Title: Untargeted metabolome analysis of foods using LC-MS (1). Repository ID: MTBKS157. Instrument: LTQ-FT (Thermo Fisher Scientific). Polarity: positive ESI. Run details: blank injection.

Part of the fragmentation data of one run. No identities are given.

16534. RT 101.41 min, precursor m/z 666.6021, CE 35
- S >30%: 617.5976 648.6052
- M 10-30%: 226.9298 285.1666 370.2025 414.4276 483.6522 492.8819 579.4235 606.1525

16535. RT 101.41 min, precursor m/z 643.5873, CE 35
- S >30%: 594.2182 626.2058
- M 10-30%: 208.9460 329.2210 456.7937 508.2798 512.3476 534.7953 597.6416 627.1013

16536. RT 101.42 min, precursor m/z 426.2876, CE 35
- S >30%: 390.9135 408.3966
- M 10-30%: 281.1989 282.2073 332.2013 339.2603 357.3400 366.2695 395.0943 409.3377

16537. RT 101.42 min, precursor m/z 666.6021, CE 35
- S >30%: 649.5201
- M 10-30%: 481.5832 516.2490
- W <10%: 431.3214 457.4236 557.7089 563.4589 572.6729 599.4970 622.1062

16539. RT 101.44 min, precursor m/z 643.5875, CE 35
- S >30%: 287.1241 500.6522 598.8819 615.1376 625.5140 626.2051
- M 10-30%: 221.0149 262.9617 497.5302 568.4559

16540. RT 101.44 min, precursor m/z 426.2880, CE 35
- S >30%: 173.1162 407.8587
- M 10-30%: 150.9030 160.8100 234.2330 370.2614 373.9312 377.4174 380.7149 391.4744

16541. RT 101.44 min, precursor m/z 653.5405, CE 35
- S >30%: 389.3157 635.3410 636.5052
- M 10-30%: 200.9089 401.3739 441.4995 583.2625 593.3680 617.3915
- W <10%: 453.2233

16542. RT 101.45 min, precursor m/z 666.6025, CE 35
- S >30%: 483.5219 609.8068 649.3013
- M 10-30%: 312.2229 351.1288 415.4630 495.5825 497.5110 544.6765 607.4973

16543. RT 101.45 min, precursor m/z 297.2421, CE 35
- S >30%: 279.2680
- W <10%: 110.9500 125.0288 181.0103 196.8922 203.1160 210.9807 239.0925 261.2867

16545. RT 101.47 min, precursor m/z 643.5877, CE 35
- S >30%: 434.0834 499.4011 518.0554 526.9477 612.3362 625.0056
- M 10-30%: 274.2056 282.3502 455.3734 625.9006

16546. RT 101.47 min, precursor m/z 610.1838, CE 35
- S >30%: 355.1135 356.0541 357.1239
- M 10-30%: 267.0282 269.1491 595.2420
- W <10%: 268.0523 281.0092 283.2014 578.0552

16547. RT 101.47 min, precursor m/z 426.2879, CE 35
- S >30%: 377.3175 407.9676
- M 10-30%: 182.0499 197.0202 277.0410 296.0040 326.2762 345.9552 354.0156 390.9085

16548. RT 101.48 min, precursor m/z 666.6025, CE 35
- S >30%: 389.3549 649.4886
- M 10-30%: 399.2578 401.2486 415.2643 417.4728 431.1816 435.2613 499.2108 631.3350

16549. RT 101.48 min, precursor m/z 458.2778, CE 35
- S >30%: 439.5268 440.3026 441.2152
- M 10-30%: 335.0403 343.2963 385.8290
- W <10%: 207.2007 211.0948 382.2343 395.1981

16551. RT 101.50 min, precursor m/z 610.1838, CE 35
- S >30%: 355.1143 356.0811 357.1053
- M 10-30%: 267.0811 267.9395 281.0762 577.9962 594.7742
- W <10%: 269.0425 370.9964

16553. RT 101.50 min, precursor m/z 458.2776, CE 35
- S >30%: 203.0740 279.1457 324.0968 369.1830 417.0363 426.4639
- M 10-30%: 370.1655 372.3177

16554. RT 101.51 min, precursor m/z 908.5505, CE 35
- S >30%: 787.2603 891.3228
- W <10%: 311.3227 327.2232 329.2611 417.2392 477.4603 520.9617 777.6672 890.0400

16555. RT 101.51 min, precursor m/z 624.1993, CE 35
- S >30%: 355.1053 553.1779 591.6072 605.6268
- M 10-30%: 239.1924 352.9778 371.7594 420.9704 606.5579 607.6451

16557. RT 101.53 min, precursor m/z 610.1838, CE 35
- S >30%: 355.0108 356.1158 357.0471
- M 10-30%: 267.0384 269.1909 281.2161 373.0147 594.9890
- W <10%: 221.0405 593.5936

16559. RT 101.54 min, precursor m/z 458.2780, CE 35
- S >30%: 271.1136 412.6561 427.3945 440.2150 441.1725
- M 10-30%: 166.9980 205.0893 233.2471 237.2019 361.1262

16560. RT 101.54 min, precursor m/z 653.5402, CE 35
- S >30%: 635.5129
- M 10-30%: 371.1873 383.1278 389.3547 401.2629 426.8068 439.3889 443.3494 599.6760 625.6826

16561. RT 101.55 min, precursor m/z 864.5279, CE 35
- S >30%: 743.2363 847.3426
- M 10-30%: 477.2717 521.0568
- W <10%: 329.1141 441.4095 567.1183 655.3761 785.1329 799.2261

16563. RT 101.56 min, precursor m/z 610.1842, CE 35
- S >30%: 355.0610
- M 10-30%: 267.0372 281.0669
- W <10%: 250.9946 370.9005 415.1046 576.9899 591.5365 592.6252

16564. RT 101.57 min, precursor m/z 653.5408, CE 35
- S >30%: 635.6285
- M 10-30%: 215.1285 355.2364 383.3252 401.2445 425.5016 439.3054 443.3939 604.7090 636.6780

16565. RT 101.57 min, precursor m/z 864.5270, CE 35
- S >30%: 847.2507
- M 10-30%: 419.1257 477.2405 743.4311 847.9113
- W <10%: 266.8634 331.9133 827.7385 828.8809 846.0650

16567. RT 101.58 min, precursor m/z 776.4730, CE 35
- S >30%: 655.3713 759.0687
- M 10-30%: 567.2070 715.3116
- W <10%: 330.7618 433.3872 533.5710 626.6296 732.1664 759.7300

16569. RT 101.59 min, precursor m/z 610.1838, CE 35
- S >30%: 355.0447
- M 10-30%: 267.0542
- W <10%: 221.0074 281.0601 371.0361 577.0540 591.5863

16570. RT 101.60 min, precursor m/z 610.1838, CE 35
- S >30%: 355.0538 356.0514
- M 10-30%: 267.0204 281.1486
- W <10%: 221.0983 268.0586 370.9508 576.8725 577.9878 592.5755

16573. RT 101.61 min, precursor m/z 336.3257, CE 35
- S >30%: 319.2475
- W <10%: 156.1001 198.2536 210.0951 221.1868 224.2286 226.1423 238.0131 252.3156 280.2528

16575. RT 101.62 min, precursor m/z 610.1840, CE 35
- S >30%: 355.0637
- M 10-30%: 267.0211 281.1803
- W <10%: 221.0822 371.1427 489.0886 542.1957 577.1273 591.6568 592.7260
